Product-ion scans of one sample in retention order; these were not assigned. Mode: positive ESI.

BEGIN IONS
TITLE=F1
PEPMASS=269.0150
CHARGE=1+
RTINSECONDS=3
63.9917 13
73.0472 36
91.0577 44
226.2083 14
230.9990 24
253.9538 14
254.9631 73
266.9973 100
END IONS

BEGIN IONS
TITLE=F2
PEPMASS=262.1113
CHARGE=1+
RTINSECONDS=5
72.0189 2
73.0475 40
82.0226 3
91.0580 64
116.0530 4
116.9656 3
194.9948 3
221.0848 18
224.8086 3
239.0954 100
239.1235 4
END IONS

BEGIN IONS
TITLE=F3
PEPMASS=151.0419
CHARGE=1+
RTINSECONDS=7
81.0701 68
91.0580 100
95.0854 70
151.0403 60
END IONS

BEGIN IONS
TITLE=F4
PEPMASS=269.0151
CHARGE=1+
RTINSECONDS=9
54.0152 12
73.0473 44
88.9873 12
91.0576 42
93.0545 14
114.8734 14
123.9570 14
134.1388 12
230.9972 21
240.9472 15
254.9626 41
266.9978 100
END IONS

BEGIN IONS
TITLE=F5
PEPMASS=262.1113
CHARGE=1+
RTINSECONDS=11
57.0425 3
73.0476 40
91.0580 77
133.0476 3
220.8880 9
221.0855 18
239.0954 100
243.2959 3
END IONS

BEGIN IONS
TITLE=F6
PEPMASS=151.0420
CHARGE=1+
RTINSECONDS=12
51.8968 46
66.9275 49
81.0096 46
89.9108 56
95.0860 87
109.1017 56
110.1455 44
151.0412 100
END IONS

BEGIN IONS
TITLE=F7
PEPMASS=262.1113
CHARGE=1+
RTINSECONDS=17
72.9583 2
73.0475 33
91.0580 56
116.0533 4
220.8722 5
220.8939 3
221.0846 19
239.0952 100
END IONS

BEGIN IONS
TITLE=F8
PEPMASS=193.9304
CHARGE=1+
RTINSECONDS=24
58.0658 3
72.9379 16
90.9481 4
113.9641 41
116.9666 2
131.9747 24
135.0445 7
149.0600 2
154.9904 3
170.9143 39
170.9740 3
170.9967 9
188.9249 100
193.9305 50
END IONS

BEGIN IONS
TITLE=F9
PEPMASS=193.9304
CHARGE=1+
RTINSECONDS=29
58.0657 5
72.9379 7
113.9641 22
116.9668 3
131.9748 11
135.0443 14
141.9704 5
149.0599 4
152.9041 3
170.9144 33
170.9739 4
170.9972 8
188.9249 100
193.9302 53
END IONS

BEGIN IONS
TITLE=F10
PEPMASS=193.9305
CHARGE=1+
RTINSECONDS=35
55.0030 2
58.0661 7
72.9380 5
100.1229 2
113.9643 15
119.9848 2
131.9742 11
135.0445 18
149.0604 4
152.9054 2
170.9144 37
170.9742 5
170.9973 6
188.9249 100
192.0445 2
193.9304 53
END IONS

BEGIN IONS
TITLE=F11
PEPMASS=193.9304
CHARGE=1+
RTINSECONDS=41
58.0659 4
69.9643 2
71.9402 3
72.9380 5
113.9643 17
131.9750 9
135.0444 22
141.9701 4
149.0599 4
170.9143 37
170.9731 4
170.9974 6
188.9248 100
193.9303 52
END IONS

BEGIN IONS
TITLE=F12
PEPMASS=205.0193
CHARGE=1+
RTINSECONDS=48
57.0707 99
90.9483 10
107.9303 60
125.9408 36
131.9750 15
132.9592 8
134.9742 8
146.9746 11
148.9886 7
149.0015 15
149.9409 11
149.9854 7
163.9912 20
167.0560 18
168.9936 9
182.0036 100
187.0049 10
205.0158 21
END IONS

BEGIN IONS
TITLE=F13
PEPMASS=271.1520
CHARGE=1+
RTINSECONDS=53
65.9354 3
112.9671 7
113.9637 14
117.9455 4
131.9752 4
156.9896 3
158.9721 8
159.9694 4
161.0009 7
174.9998 5
204.9911 6
242.8638 5
271.1517 100
END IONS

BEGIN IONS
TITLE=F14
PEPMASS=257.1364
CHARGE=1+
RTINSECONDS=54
56.9431 13
89.9072 12
139.9973 64
148.9435 12
158.0081 15
167.0867 11
168.0895 27
172.9592 22
177.9347 14
183.9873 16
190.9705 84
195.9454 15
200.8519 44
201.9982 36
218.8620 14
246.8574 54
251.9357 10
257.1365 100
END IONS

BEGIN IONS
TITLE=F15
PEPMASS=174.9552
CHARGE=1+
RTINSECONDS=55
66.0428 45
68.0569 100
85.0596 48
90.9039 38
91.0677 41
92.9011 7
108.9143 25
109.0782 16
121.0242 75
126.9246 8
130.0295 38
136.9329 10
145.0235 15
151.9379 13
154.0448 17
156.9130 61
156.9891 44
174.9544 66
END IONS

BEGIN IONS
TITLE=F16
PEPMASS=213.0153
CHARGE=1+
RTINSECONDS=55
66.0428 100
68.0569 2
72.9379 5
89.9404 4
90.9483 7
140.9941 39
146.9742 16
156.9891 33
159.0047 32
163.9762 2
164.9847 27
174.9997 13
194.9731 20
199.0036 3
213.0162 52
END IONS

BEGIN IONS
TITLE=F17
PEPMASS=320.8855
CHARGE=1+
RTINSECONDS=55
66.0428 12
72.9378 4
85.0596 5
89.9405 6
90.9486 5
107.9511 4
139.9973 7
140.9941 100
156.9891 80
159.0047 81
174.9997 30
182.0209 6
184.9840 63
201.9976 3
202.9946 86
226.0109 6
236.9552 10
254.9660 8
END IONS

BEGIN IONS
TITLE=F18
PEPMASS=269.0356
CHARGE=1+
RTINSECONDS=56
66.0428 4
72.9379 3
85.0596 3
89.9405 6
90.9483 3
139.9972 2
140.9941 100
156.9891 56
159.0047 56
174.9997 14
182.0206 3
184.9840 61
202.9946 71
226.0105 3
END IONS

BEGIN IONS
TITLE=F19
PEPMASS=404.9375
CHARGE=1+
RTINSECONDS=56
89.9406 3
139.9973 5
140.9941 40
156.9891 26
159.0047 26
174.9554 5
174.9997 8
183.9873 5
184.9840 81
192.9659 21
200.9993 2
201.9971 7
202.9946 100
226.0106 6
259.0069 6
269.0359 6
320.8864 4
338.8972 7
END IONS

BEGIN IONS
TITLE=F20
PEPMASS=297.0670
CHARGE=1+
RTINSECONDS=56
66.0428 46
140.9941 15
146.9744 2
156.9891 12
159.0047 10
164.9848 4
174.9998 3
194.9730 6
212.9843 7
213.0153 100
231.0260 79
254.0419 7
END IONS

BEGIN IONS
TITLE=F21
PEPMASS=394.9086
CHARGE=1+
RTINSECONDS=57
139.9973 2
140.9940 5
156.9890 5
159.0047 4
174.9552 26
184.9840 9
190.9701 3
191.9682 3
192.9659 100
193.9665 4
194.9622 2
201.9976 3
202.9946 12
215.9818 3
259.0070 39
260.0080 2
346.7830 2
END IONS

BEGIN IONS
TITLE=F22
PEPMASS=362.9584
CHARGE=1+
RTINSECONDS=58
80.9484 13
90.9774 7
107.0412 23
140.9939 7
143.0498 12
153.0341 7
163.0760 9
171.0448 100
177.1274 15
183.9874 7
184.9838 12
189.0549 14
201.9969 10
202.9947 15
205.0155 9
220.7737 11
237.0850 33
264.8734 7
END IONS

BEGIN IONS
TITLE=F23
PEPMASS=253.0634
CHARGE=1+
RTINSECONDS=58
84.9604 100
102.9708 12
169.0116 39
186.9283 2
187.0222 98
192.9658 2
205.0329 8
210.0383 5
END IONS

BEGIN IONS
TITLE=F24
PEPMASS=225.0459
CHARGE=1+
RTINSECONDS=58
66.0428 14
72.9379 12
85.0595 30
87.0270 6
89.9407 8
90.9484 9
125.9616 6
139.9973 39
140.9941 100
155.9935 5
156.9891 85
158.0081 12
159.0045 91
174.9997 36
182.0205 8
183.9870 6
201.9976 11
225.0428 5
END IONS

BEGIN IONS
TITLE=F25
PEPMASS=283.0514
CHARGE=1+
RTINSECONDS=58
66.0428 37
74.0971 2
89.0604 14
132.9587 3
133.0861 4
139.9977 3
150.9685 3
155.0099 62
156.9890 3
173.0207 16
180.9572 3
198.9669 3
198.9998 100
217.0106 84
240.0266 7
END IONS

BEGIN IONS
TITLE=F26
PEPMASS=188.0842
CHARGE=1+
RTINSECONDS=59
55.9352 6
66.0429 10
71.9300 10
72.9379 7
87.9072 5
90.9483 10
104.0169 6
104.0327 4
105.9176 6
113.0225 23
113.0380 44
120.9379 11
122.0433 100
138.9478 10
146.0587 12
155.0638 6
156.9904 4
162.0021 4
END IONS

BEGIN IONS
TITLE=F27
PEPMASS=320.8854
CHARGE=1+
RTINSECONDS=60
66.0428 12
72.9377 4
85.0596 7
89.9405 8
90.9484 6
107.9510 3
125.9615 4
139.9971 7
140.9940 100
156.9891 82
159.0047 83
174.9997 29
182.0202 6
184.9840 74
202.9946 93
226.0104 8
236.9553 12
254.9661 11
END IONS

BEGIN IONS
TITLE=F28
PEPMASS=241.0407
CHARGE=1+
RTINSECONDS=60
66.0428 46
123.9597 7
138.9468 4
141.9703 4
155.9826 7
156.9579 3
156.9890 100
174.9996 61
190.0008 4
198.0157 6
208.0114 5
222.0240 4
END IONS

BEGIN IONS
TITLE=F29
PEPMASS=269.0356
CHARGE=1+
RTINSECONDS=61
66.0428 4
72.9379 3
85.0595 3
89.9405 6
90.9483 3
140.9940 100
156.9890 53
159.0046 50
174.9996 12
184.9839 60
202.9944 66
226.0107 3
END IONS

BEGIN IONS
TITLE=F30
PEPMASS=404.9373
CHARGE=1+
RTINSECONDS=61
89.9405 3
139.9973 4
140.9941 37
156.9891 26
159.0047 24
174.9553 6
174.9998 7
183.9871 5
184.9840 83
192.9659 19
200.9990 3
201.9971 7
202.9946 100
226.0106 6
259.0070 8
269.0357 6
320.8858 4
338.8970 7
END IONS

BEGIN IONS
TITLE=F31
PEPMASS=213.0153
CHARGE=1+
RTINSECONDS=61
66.0428 100
68.0568 3
72.9378 6
89.9405 3
90.9483 6
107.9507 2
140.9941 39
146.9741 15
156.9890 34
159.0047 32
163.9763 3
164.9848 27
174.9996 13
194.9730 20
199.0024 3
213.0158 49
END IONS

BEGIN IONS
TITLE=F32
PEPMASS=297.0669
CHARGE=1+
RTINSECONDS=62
66.0428 45
140.9941 15
146.9741 2
156.9890 11
159.0047 10
164.9847 4
174.9994 3
194.9730 6
212.9843 6
213.0152 100
231.0259 75
254.0421 7
END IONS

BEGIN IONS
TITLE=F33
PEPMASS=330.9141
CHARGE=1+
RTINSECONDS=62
66.0427 7
89.9405 7
90.9484 6
140.9940 100
156.9891 76
159.0047 72
174.9996 27
182.0204 5
184.9839 63
190.8728 7
202.9945 75
208.8834 64
226.0109 6
226.8940 88
236.8784 33
254.8890 36
264.8734 77
282.8840 38
END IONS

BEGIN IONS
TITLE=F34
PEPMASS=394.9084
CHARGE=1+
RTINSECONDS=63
139.9976 2
140.9941 6
156.9889 5
159.0045 4
174.9552 26
183.9872 2
184.9839 9
190.9703 2
191.9681 3
192.9658 100
193.9662 4
194.9626 2
201.9977 3
202.9947 11
215.9821 5
259.0070 43
260.0084 2
END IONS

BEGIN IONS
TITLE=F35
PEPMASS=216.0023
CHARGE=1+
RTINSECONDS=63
66.0428 57
68.0569 55
72.9379 19
90.9483 35
105.9176 20
120.9379 32
138.9476 37
139.9972 100
140.9942 20
156.9577 18
156.9894 59
158.0082 29
159.0047 20
174.9998 24
186.9996 61
189.9866 20
192.9658 57
201.9977 23
END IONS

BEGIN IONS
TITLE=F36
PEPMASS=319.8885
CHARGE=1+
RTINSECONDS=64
66.0427 3
85.0596 5
139.9972 100
140.9941 24
155.9921 15
156.9890 20
158.0078 31
159.0046 20
174.0031 6
174.9998 8
183.9871 34
184.9839 16
201.9977 60
202.9945 22
225.0140 4
225.8862 5
253.9692 3
END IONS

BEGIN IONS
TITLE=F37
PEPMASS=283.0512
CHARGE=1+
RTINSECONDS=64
66.0428 40
89.0602 3
132.9585 2
139.9974 3
150.9692 3
155.0098 59
173.0206 14
180.9569 3
198.9662 3
198.9997 100
217.0104 78
240.0262 7
END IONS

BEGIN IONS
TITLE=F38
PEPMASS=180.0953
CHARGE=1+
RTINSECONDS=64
66.0430 3
105.0335 8
105.0494 16
114.0546 100
129.0485 13
138.0537 55
138.0694 22
147.0749 52
157.0181 3
END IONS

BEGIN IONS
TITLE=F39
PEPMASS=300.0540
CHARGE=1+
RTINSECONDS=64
66.0428 26
68.0569 52
90.9483 22
105.9175 18
138.9474 25
156.9581 14
156.9894 78
157.9969 16
168.9889 27
169.9969 43
171.9761 63
175.0000 35
184.9849 21
186.9996 100
188.0074 34
189.9867 83
216.0019 99
234.0110 31
END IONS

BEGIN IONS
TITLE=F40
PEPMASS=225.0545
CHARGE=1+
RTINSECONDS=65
66.0428 11
72.9379 6
80.9458 4
85.0596 13
89.9406 4
90.9483 5
116.9667 13
130.9822 22
139.9972 13
140.9940 47
144.9978 34
156.9884 40
158.0074 5
159.0152 100
161.0263 8
174.9996 16
179.9886 5
225.0562 16
END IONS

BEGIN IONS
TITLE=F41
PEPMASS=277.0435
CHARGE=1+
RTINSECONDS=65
66.0428 34
80.9458 3
116.9666 7
144.9616 3
148.9879 7
182.0010 5
183.0075 28
197.9948 5
211.0026 100
234.0184 3
277.0443 4
END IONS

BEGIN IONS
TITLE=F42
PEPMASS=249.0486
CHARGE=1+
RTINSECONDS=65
66.0428 45
116.9669 11
182.0116 4
183.0072 100
184.0138 66
193.9671 3
216.8850 8
217.0260 2
END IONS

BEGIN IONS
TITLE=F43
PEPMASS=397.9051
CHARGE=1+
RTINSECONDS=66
139.9971 19
174.9545 11
175.9561 13
176.9521 30
183.9871 13
192.9656 46
193.9664 49
194.9629 100
195.9637 26
201.9973 26
202.9943 12
203.9955 10
247.9039 13
259.0079 8
260.0078 22
261.0037 32
262.0055 15
265.9140 9
END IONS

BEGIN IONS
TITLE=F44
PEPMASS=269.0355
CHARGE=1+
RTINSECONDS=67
66.0428 4
72.9379 3
85.0595 3
89.9405 6
90.9483 3
139.9971 2
140.9941 100
156.9891 52
159.0047 50
174.9997 13
182.0205 2
184.9840 52
202.9946 59
226.0107 2
END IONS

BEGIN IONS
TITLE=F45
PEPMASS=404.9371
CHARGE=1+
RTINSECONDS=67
89.9405 2
139.9971 5
140.9940 34
156.9890 25
159.0046 25
174.9552 6
174.9997 7
183.9870 6
184.9839 79
192.9658 20
200.9993 2
201.9969 8
202.9945 100
226.0107 7
259.0068 8
269.0356 6
320.8861 4
338.8968 7
END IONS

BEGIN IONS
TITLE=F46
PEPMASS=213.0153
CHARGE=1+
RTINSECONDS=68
66.0428 100
68.0568 3
72.9379 6
89.9405 4
90.9484 6
140.9941 40
146.9741 16
156.9890 33
159.0047 33
163.9759 2
164.9848 28
174.9997 12
180.9602 2
194.9730 21
199.0025 2
213.0153 49
END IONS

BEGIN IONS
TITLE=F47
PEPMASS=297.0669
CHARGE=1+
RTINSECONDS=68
66.0428 49
140.9941 17
146.9742 3
156.9891 12
159.0047 11
164.9850 4
174.9997 3
194.9730 7
212.9845 6
213.0153 100
231.0260 78
254.0421 6
END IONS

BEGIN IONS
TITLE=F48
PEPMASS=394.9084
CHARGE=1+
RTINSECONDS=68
139.9973 3
140.9939 6
156.9889 4
159.0047 5
174.9237 2
174.9551 25
183.9874 3
184.9838 7
190.9706 2
191.9684 4
192.9658 100
193.9663 5
194.9621 2
201.9976 4
202.9946 11
215.9823 4
259.0070 33
END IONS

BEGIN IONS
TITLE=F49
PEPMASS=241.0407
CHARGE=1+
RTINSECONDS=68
66.0428 49
123.9597 7
138.9467 4
141.9704 4
155.9822 7
156.9592 3
156.9890 100
174.9996 64
190.0007 5
198.0156 6
208.0117 4
222.0235 4
END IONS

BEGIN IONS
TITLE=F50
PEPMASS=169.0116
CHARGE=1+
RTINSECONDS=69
68.0567 2
69.0648 2
83.9775 3
84.9604 100
85.0596 54
102.9709 15
120.9812 4
121.0243 3
144.9979 3
145.9774 10
163.9879 33
END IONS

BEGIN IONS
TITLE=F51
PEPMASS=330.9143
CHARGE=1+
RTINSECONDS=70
66.0429 9
89.9405 7
90.9483 6
139.9972 6
140.9940 100
156.9891 78
159.0047 78
174.9997 28
184.9840 67
190.8728 7
202.9946 82
208.8835 69
226.0108 7
226.8941 88
236.8786 34
254.8890 41
264.8732 75
282.8841 42
END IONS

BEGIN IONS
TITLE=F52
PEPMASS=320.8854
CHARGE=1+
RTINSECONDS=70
66.0428 12
72.9381 4
85.0596 7
89.9406 7
90.9484 5
107.9508 4
139.9973 10
140.9940 100
156.9891 82
159.0047 83
174.9995 27
182.0200 5
184.9839 72
202.9946 92
226.0108 8
236.9561 9
254.9663 8
254.9989 13
END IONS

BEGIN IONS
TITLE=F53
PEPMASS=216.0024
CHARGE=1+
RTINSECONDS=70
66.0428 25
68.0569 27
90.9482 15
105.9176 10
120.9377 12
138.9474 16
139.9972 29
156.9574 8
156.9894 27
158.0092 9
171.9761 8
174.9238 16
174.9551 25
174.9996 12
186.9997 24
189.9868 10
192.9659 100
201.9979 10
END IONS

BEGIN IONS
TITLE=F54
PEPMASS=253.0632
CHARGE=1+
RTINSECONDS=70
84.9604 100
102.9708 13
144.9979 5
168.9180 3
169.0117 37
174.9551 2
186.9281 8
187.0226 100
192.9659 7
205.0328 11
210.0389 5
END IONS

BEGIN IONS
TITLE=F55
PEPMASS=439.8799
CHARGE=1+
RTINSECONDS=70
66.0226 3
85.0596 100
102.0857 8
146.0618 3
166.8185 3
191.9709 3
192.9654 12
194.9628 9
219.8765 5
221.8696 3
221.8916 4
241.2611 3
259.0081 11
261.0032 5
317.7910 4
327.7774 4
345.7840 9
END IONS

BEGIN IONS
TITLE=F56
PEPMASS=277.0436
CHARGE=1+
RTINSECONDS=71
66.0428 34
80.9459 3
116.9667 5
117.9463 4
135.9567 2
144.9615 3
148.9886 2
182.0013 5
183.0076 27
197.8577 5
197.9945 5
211.0025 100
215.8690 4
234.0190 3
243.8635 8
253.8475 3
271.8582 7
277.0432 4
END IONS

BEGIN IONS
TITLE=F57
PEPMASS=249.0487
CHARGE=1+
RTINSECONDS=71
59.0502 3
66.0427 44
84.9604 4
116.9666 8
117.9733 3
145.9332 3
164.1906 3
175.9556 6
182.0116 4
183.0074 100
183.0348 3
184.0139 64
192.9660 5
193.9652 18
221.2132 5
249.0506 7
END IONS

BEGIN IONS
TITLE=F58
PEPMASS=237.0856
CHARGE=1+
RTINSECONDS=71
56.9430 6
66.0429 15
72.9377 4
73.0476 8
91.0581 8
107.0527 5
143.0497 30
153.0345 7
161.0603 13
171.0446 100
188.9575 4
189.0554 22
194.0607 6
195.9639 8
198.8547 21
216.8651 11
223.0643 42
226.8931 6
END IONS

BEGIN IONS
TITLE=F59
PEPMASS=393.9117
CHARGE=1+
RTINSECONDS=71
139.9971 22
140.9941 6
156.9887 5
158.0080 5
159.0045 6
173.9584 15
174.9552 25
183.9872 17
184.9843 13
191.9689 45
192.9659 100
201.9977 31
202.9948 16
209.9794 8
215.9819 5
258.0103 15
259.0070 42
268.0389 5
END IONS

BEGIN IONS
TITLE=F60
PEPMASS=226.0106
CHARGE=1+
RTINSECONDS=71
66.0429 16
85.0598 17
90.9485 8
116.9667 12
130.9824 10
131.9825 17
140.9940 98
144.9978 13
145.9981 24
156.9891 84
159.0028 70
160.0145 100
175.0000 39
184.9840 37
198.9999 11
202.9951 54
212.0399 10
226.0088 8
END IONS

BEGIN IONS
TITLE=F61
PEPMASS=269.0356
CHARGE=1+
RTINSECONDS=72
66.0428 5
72.9378 3
85.0597 3
89.9405 7
90.9483 3
139.9972 2
140.9940 100
156.9890 54
159.0046 55
174.9996 15
182.0207 3
184.9839 57
202.9945 72
226.0112 3
END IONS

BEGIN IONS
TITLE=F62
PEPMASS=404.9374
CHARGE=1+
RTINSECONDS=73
89.9399 2
139.9974 5
140.9941 33
156.9890 23
159.0047 24
174.9552 5
174.9998 8
183.9876 6
184.9840 75
192.9658 21
200.9989 2
201.9970 8
202.9946 100
226.0105 8
259.0068 8
269.0356 5
320.8865 3
338.8968 7
END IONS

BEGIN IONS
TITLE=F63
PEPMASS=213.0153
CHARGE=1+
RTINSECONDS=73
66.0428 100
72.9379 5
89.9404 3
90.9484 6
107.9510 2
140.9940 39
146.9740 14
146.9934 2
156.9890 32
159.0047 33
163.9766 3
164.9847 29
174.9995 13
182.0205 2
189.9553 3
194.9731 21
213.0159 53
END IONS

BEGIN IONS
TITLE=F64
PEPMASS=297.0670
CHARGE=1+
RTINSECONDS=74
66.0428 49
140.9940 15
146.9738 2
156.9894 11
159.0049 12
164.9848 4
174.9996 4
194.9729 6
212.9836 5
213.0153 100
218.7687 3
231.0259 80
254.0422 7
283.0315 5
END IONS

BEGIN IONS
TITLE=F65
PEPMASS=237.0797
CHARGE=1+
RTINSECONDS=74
56.9430 14
66.0427 18
72.9377 8
73.0474 8
90.9483 7
91.0581 12
107.0526 7
143.0497 18
161.0602 9
171.0446 49
188.9246 7
189.0553 13
198.8550 40
208.8831 7
216.8650 19
223.0641 52
226.8938 9
237.0797 100
END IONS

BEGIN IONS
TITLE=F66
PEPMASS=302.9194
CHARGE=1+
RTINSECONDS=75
66.0429 24
140.9943 45
156.9891 100
159.0048 41
174.9997 46
180.8886 10
184.9845 39
192.9661 19
194.9628 15
202.9943 57
208.8842 22
220.1945 17
226.8938 37
230.9348 56
236.8784 23
254.8889 28
274.9249 33
292.9339 16
END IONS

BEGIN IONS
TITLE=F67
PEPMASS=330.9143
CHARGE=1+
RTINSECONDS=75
66.0429 7
85.0593 6
89.9408 9
90.9484 5
140.9941 100
156.9891 80
159.0048 81
174.9995 25
184.9840 58
190.8727 6
202.9947 84
208.8835 62
226.0100 5
226.8941 87
236.8785 30
254.8892 32
264.8735 72
282.8840 39
END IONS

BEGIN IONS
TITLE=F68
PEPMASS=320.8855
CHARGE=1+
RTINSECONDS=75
66.0427 9
72.9380 4
85.0597 5
89.9404 7
90.9485 6
107.9512 5
139.9970 8
140.9941 100
156.9891 75
159.0047 84
174.9996 31
182.0207 6
184.9840 67
201.9985 5
202.9947 91
226.0110 6
236.9565 4
254.9673 5
END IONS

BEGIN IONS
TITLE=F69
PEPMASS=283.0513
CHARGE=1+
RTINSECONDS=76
66.0428 36
74.0970 2
89.0604 7
132.9585 3
139.9976 6
155.0103 51
158.0081 2
171.0104 4
173.0209 12
180.9577 4
198.9678 4
198.9999 100
201.9979 2
217.0107 81
240.0276 6
267.0003 6
268.9786 41
269.0100 3
END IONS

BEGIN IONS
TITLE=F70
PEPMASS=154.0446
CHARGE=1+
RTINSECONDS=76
66.0428 6
68.0569 94
85.0595 63
86.0664 3
112.0031 10
112.0187 4
116.9099 3
121.0094 16
121.0242 100
128.0318 4
130.0295 48
130.9634 5
132.0337 3
135.9260 3
136.9326 21
141.0384 4
145.0234 4
148.9737 7
END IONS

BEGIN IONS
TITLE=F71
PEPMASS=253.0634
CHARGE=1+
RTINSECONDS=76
57.0707 5
66.0426 6
84.9604 100
102.9708 11
144.9977 24
168.9173 8
169.0118 29
174.9555 5
186.9278 21
187.0072 27
187.0221 89
192.9650 14
196.8588 6
197.1183 5
205.0320 7
210.0389 5
211.0391 5
242.8629 5
END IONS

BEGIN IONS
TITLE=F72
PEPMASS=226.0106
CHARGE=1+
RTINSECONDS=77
66.0426 12
72.9378 7
85.0593 10
89.9403 5
90.9483 5
131.9824 6
140.9940 100
145.9979 8
156.9888 74
159.0042 72
160.0143 32
174.9997 29
182.0223 5
184.9837 24
198.9995 9
202.9944 41
212.0401 10
215.8948 6
END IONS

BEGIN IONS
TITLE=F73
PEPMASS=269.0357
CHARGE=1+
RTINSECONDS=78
66.0428 7
72.9379 4
85.0595 4
89.9405 7
90.9484 6
107.9510 3
125.9613 3
140.9940 90
156.9891 73
158.9743 2
159.0047 77
174.9996 29
182.0207 6
184.9839 65
202.9945 100
217.0104 2
226.0106 7
END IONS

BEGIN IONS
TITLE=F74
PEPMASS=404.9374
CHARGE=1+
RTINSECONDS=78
71.0865 4
139.9973 6
140.9942 32
156.9892 24
159.0049 30
174.9559 4
175.0004 8
183.9873 7
184.9840 70
192.9660 22
201.9977 8
202.9947 100
219.8247 8
226.0102 4
259.0066 9
269.0363 5
320.8861 3
338.8959 4
END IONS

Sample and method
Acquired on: Q Exactive HF
Run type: standard
Dataset: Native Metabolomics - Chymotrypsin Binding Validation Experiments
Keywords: Native Metabolomics, Protease Binder, Protein-Metabolite Interaction
